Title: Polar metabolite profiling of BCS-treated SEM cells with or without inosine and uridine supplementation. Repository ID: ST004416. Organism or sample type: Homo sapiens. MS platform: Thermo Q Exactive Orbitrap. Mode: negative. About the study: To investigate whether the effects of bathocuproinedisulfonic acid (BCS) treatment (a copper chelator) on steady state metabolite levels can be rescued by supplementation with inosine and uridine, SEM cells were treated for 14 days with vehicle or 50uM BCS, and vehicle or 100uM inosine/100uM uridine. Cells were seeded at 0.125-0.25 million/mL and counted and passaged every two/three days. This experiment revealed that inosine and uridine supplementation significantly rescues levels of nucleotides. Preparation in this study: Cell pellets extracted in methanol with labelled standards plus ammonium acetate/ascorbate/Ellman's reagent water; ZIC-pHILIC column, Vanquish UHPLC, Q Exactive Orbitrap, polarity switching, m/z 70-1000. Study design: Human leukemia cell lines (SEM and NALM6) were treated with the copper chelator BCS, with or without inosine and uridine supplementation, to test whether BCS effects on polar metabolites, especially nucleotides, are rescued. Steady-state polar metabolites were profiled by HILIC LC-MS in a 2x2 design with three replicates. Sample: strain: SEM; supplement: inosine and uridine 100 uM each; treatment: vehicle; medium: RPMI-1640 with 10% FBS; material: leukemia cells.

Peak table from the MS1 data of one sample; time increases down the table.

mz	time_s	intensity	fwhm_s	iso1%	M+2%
106.042	5	1.1e5	6	-	-
707.144	6	1.9e4	6	-	-
210.973	7	3.2e4	41	-	-
139.011	7	3.1e4	23	-	-
157.027	7	2.0e4	7	-	-
130.933	9	5.8e4	33	-	-
125.901	9	4.9e4	8	-	-
100.012	9	2.1e4	12	-	-
297.047	9	2.1e4	35	-	-
149.098	10	3.2e4	10	-	-
116.936	10	2.0e4	12	-	-
249.977	11	3.1e4	13	-	-
279.939	11	2.3e4	13	-	-
295.207	11	2.2e4	15	-	-
124.005	12	3.6e4	5	-	-
440.872	12	2.1e4	10	-	-
163.114	13	3.7e5	19	-	-
97.041	15	2.4e4	42	-	-
338.343	15	2.2e4	14	-	-
127.053	15	2.0e4	8	-	-
108.023	15	1.9e4	13	-	-
186.105	15	1.9e4	22	-	-
269.100	16	3.4e4	27	-	-
124.005	17	4.3e4	31	-	-
288.950	17	2.5e4	14	-	-
237.077	17	2.2e4	31	-	-
198.987	17	2.2e4	19	-	-
166.052	17	2.0e4	10	-	-
494.890	18	2.1e4	7	-	-
125.902	21	3.5e4	11	-	-
292.192	21	2.5e4	16	-	-
336.869	21	2.5e4	10	-	-
145.088	22	2.2e4	31	-	-
197.098	22	1.9e4	13	-	-
196.904	22	1.8e4	14	-	-
328.184	22	1.8e4	11	-	-
707.143	23	2.0e4	19	-	-
153.993	23	1.8e4	16	-	-
192.024	24	2.2e4	10	-	-
139.053	24	1.9e4	20	-	-
94.984	25	2.7e4	13	-	-
200.003	25	2.5e4	20	-	-
244.906	25	2.0e4	10	-	-
142.052	25	1.8e4	16	-	-
132.058	27	4.1e4	6	-	-
171.001	27	2.3e4	11	-	-
97.029	28	2.3e4	8	-	-
80.965	30	1.5e6	159	-	-
112.989	30	1.6e5	89	-	-
163.016	31	2.7e4	32	-	-
155.987	31	2.3e4	22	-	-
184.026	31	1.9e4	17	-	-
120.047	31	1.9e4	11	-	-
594.963	33	2.7e4	86	-	-
124.053	33	2.1e4	18	-	-
169.125	33	1.9e4	17	-	-
127.053	33	1.9e4	13	-	-
141.021	34	2.7e4	22	-	-
694.960	34	2.5e4	19	-	-
206.047	34	2.2e4	16	-	-
229.145	34	2.1e4	8	-	-
333.019	34	1.9e4	18	-	-
198.151	34	1.9e4	25	-	-
295.137	35	2.5e4	16	-	-
106.042	36	2.6e5	7	-	-
92.026	36	2.1e4	20	-	-
141.093	37	2.8e4	89	-	-
299.259	37	2.0e4	30	-	-
174.956	37	2.0e4	17	-	-
198.987	37	1.9e4	14	-	-
159.068	39	3.1e4	65	-	-
196.026	39	2.5e4	29	-	-
212.166	39	2.4e4	28	-	-
125.902	39	2.3e4	29	-	-
337.311	39	2.1e4	11	-	-
299.913	39	1.8e4	7	-	-
163.063	40	2.5e4	20	-	-
420.855	41	1.9e4	10	-	-
440.872	42	2.0e4	19	-	-
395.000	43	2.0e4	8	-	-
112.014	43	1.9e4	7	-	-
141.022	45	3.1e4	28	-	-
117.021	46	3.0e5	74	-	-
73.017	46	1.9e4	38	-	-
124.005	47	4.4e4	26	-	-
297.917	47	3.0e4	77	-	-
405.286	47	1.8e4	14	-	-
190.016	48	2.8e4	38	-	-
179.011	48	2.4e4	68	-	-
211.098	48	2.1e4	28	-	-
227.130	48	2.0e4	7	-	-
380.863	48	2.0e4	23	-	-
210.932	49	2.9e4	38	-	-
168.083	49	2.9e4	97	-	-
211.135	49	2.4e4	24	-	-
209.003	51	1.9e4	29	-	-
153.993	53	2.3e4	18	-	-
126.094	53	2.3e4	11	-	-
223.029	54	2.8e4	17	-	-
190.037	54	2.0e4	17	-	-
402.887	54	1.9e4	19	-	-
208.986	54	1.8e4	10	-	-
126.906	55	2.6e4	60	-	-
266.151	55	2.4e4	12	-	-
112.000	55	2.2e4	44	-	-
251.096	57	2.5e4	25	-	-
173.047	57	2.3e4	47	-	-
185.004	57	1.9e4	17	-	-
337.311	58	2.1e4	23	-	-
192.031	58	1.9e4	23	-	-
141.022	59	3.7e4	19	-	-
368.317	59	2.7e4	49	-	-
260.918	59	2.3e4	47	-	-
112.014	59	2.1e4	18	-	-
299.913	59	2.1e4	20	-	-
155.987	59	2.0e4	14	-	-
153.008	60	2.9e4	88	-	-
806.595	60	2.4e4	63	-	-
243.160	60	2.0e4	38	-	-
139.991	60	2.0e4	16	-	-
224.166	60	1.9e4	23	-	-
694.960	60	1.9e4	17	-	-
130.016	61	2.0e4	8	-	-
187.135	63	3.0e4	94	-	-
169.088	63	2.7e4	92	-	-
237.077	63	2.5e4	26	-	-
227.093	63	1.9e4	11	-	-
328.184	63	1.8e4	16	-	-
380.977	64	2.6e4	46	-	-
134.037	64	2.4e4	8	-	-
192.024	64	1.8e4	10	-	-
94.984	65	2.7e4	44	-	-
241.145	65	2.4e4	46	-	-
76.988	65	2.2e4	48	-	-
99.045	65	2.2e4	6	-	-
184.962	65	2.0e4	19	-	-
157.027	65	2.0e4	20	-	-
171.001	66	2.2e4	10	-	-
198.987	66	2.1e4	18	-	-
277.181	66	2.0e4	29	-	-
139.011	67	2.6e4	16	-	-
111.058	69	2.4e4	65	-	-
334.998	69	2.4e4	48	-	-
242.961	69	2.0e4	7	-	-
79.957	70	2.0e4	10	-	-
309.153	71	2.3e4	70	-	-
212.166	71	2.0e4	10	-	-
136.053	72	3.8e4	36	-	-
148.053	72	3.1e4	11	-	-
167.059	72	2.8e4	24	-	-
141.032	72	2.1e4	7	-	-
211.207	72	1.9e4	18	-	-
644.961	73	2.5e4	82	-	-
94.996	73	2.1e4	28	-	-
151.053	75	2.6e4	26	-	-
328.184	75	2.2e4	14	-	-
219.940	75	2.2e4	25	-	-
124.005	76	4.0e4	12	-	-
145.088	77	2.6e4	30	-	-
190.017	77	2.2e4	18	-	-
380.977	77	2.1e4	26	-	-
360.888	78	2.9e4	29	-	-
302.928	78	2.3e4	58	-	-
191.109	78	2.0e4	34	-	-
227.129	79	2.6e4	31	-	-
270.135	79	2.1e4	26	-	-
227.093	81	2.4e4	13	-	-
170.029	81	2.2e4	26	-	-
185.004	81	2.0e4	8	-	-
208.986	81	1.9e4	12	-	-
402.887	81	1.8e4	6	-	-
94.984	82	2.8e4	28	-	-
73.017	82	2.3e4	30	-	-
130.016	83	2.5e4	14	-	-
120.047	83	1.9e4	13	-	-
153.993	84	2.0e4	23	-	-
790.941	85	5.3e4	31	-	-
172.026	85	2.6e4	11	-	-
201.078	85	2.5e4	48	-	-
456.939	85	1.9e4	11	-	-
394.992	87	3.8e4	38	-	-
139.977	87	2.5e4	86	-	-
149.110	87	2.4e4	59	-	-
127.016	87	2.2e4	23	-	-
196.026	87	2.1e4	25	-	-
121.053	88	3.7e4	13	-	-
97.041	88	3.2e4	34	-	-
199.991	88	3.1e4	20	-	-
173.958	88	2.7e4	5	-	-
112.017	88	2.5e4	10	-	-
101.036	88	2.5e4	24	-	-
338.973	88	2.3e4	23	-	-
200.987	88	2.2e4	23	-	-
874.621	88	2.0e4	14	-	-
277.181	88	1.9e4	8	-	-
225.150	88	1.9e4	37	-	-
214.146	89	3.7e4	97	-	-
183.104	89	2.6e4	75	-	-
165.032	89	2.3e4	25	-	-
212.166	89	2.3e4	16	-	-
